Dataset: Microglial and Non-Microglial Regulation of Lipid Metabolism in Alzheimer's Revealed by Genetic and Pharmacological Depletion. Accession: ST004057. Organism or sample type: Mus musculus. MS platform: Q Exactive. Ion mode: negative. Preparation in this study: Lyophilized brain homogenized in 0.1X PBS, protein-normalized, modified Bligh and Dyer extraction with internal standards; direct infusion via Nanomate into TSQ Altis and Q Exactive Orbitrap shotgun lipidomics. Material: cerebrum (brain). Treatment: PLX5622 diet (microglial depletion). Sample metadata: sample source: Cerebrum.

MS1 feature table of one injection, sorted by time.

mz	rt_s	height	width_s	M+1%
775.437	122	2.1e4	5	-
586.349	122	1.8e4	5	-
693.944	122	1.8e4	5	-
844.891	122	1.7e4	7	-
795.441	122	1.6e4	7	-
942.806	123	2.8e4	11	-
893.619	124	1.9e4	9	-
754.573	124	1.5e4	7	-
663.949	124	2.2e4	5	-
581.457	127	1.7e4	3	-
783.930	128	2.4e4	9	-
692.445	128	2.2e4	17	-
593.950	128	1.9e4	5	-
924.924	128	5.5e4	7	-
907.924	128	4.1e4	7	-
578.273	128	3.9e4	5	-
938.830	128	3.8e4	8	-
836.941	128	3.4e4	4	-
974.828	128	3.0e4	3	-
733.934	128	2.8e4	7	-
739.379	128	2.3e4	3	-
728.511	128	2.3e4	5	-
913.578	128	2.1e4	6	-
568.450	128	2.1e4	7	-
876.585	128	1.6e4	8	-
708.944	129	6.3e4	9	-
794.545	129	6.2e4	3	-
812.542	129	6.1e4	4	-
750.934	129	6.0e4	5	-
678.402	129	5.6e4	5	-
956.921	129	5.4e4	3	-
650.401	129	5.4e4	4	-
821.514	129	5.4e4	4	-
587.318	129	5.2e4	4	-
709.368	129	4.8e4	3	-
598.359	129	4.7e4	4	-
934.941	129	4.6e4	5	-
764.521	129	4.6e4	4	-
759.432	129	4.4e4	6	-
674.942	129	4.0e4	5	-
722.512	129	3.9e4	4	-
882.847	129	3.7e4	4	-
678.463	129	3.7e4	5	-
988.841	129	3.4e4	7	-
778.573	129	3.4e4	4	101
746.486	129	3.4e4	4	-
821.854	129	3.3e4	5	-
861.231	129	3.3e4	3	-
585.311	129	3.2e4	7	-
770.950	129	3.1e4	7	-
818.839	129	3.1e4	4	-
855.499	129	3.1e4	3	-
623.466	129	3.1e4	4	-
704.302	129	2.9e4	7	-
806.528	129	2.9e4	14	-
728.557	129	2.8e4	15	-
729.455	129	2.8e4	4	-
776.506	129	2.8e4	13	-
811.896	129	2.8e4	10	-
927.934	129	2.7e4	13	-
983.916	129	2.7e4	14	-
995.125	129	2.6e4	10	-
940.923	129	2.4e4	16	-
808.568	129	2.3e4	20	-
629.337	129	2.3e4	9	-
794.568	129	2.3e4	3	-
846.526	129	2.3e4	4	-
825.434	129	2.2e4	8	-
907.531	129	2.2e4	7	-
557.455	129	2.2e4	12	-
788.973	129	2.0e4	6	-
730.950	129	2.0e4	4	-
925.425	129	2.0e4	15	-
759.464	129	6.3e4	3	-
575.955	129	6.3e4	3	-
844.605	129	6.1e4	3	-
564.534	129	6.0e4	4	-
739.506	129	6.0e4	4	59
658.938	129	6.0e4	3	-
772.483	129	5.9e4	3	79
807.499	129	5.8e4	3	-
575.466	129	5.7e4	3	-
782.495	129	5.7e4	3	-
717.939	129	5.6e4	4	-
813.547	129	5.6e4	5	-
860.939	129	5.5e4	5	-
973.548	129	5.5e4	4	-
725.993	129	5.4e4	4	-
721.335	129	5.4e4	3	53
710.970	129	5.4e4	3	52
892.616	129	5.2e4	3	-
786.391	129	5.1e4	3	47
773.994	129	4.9e4	4	70
581.513	129	4.9e4	3	-
821.543	129	4.9e4	3	-
959.923	129	4.9e4	5	86
887.608	129	4.8e4	3	-
830.532	129	4.8e4	3	68
742.537	129	4.8e4	4	-
950.920	129	4.7e4	3	-
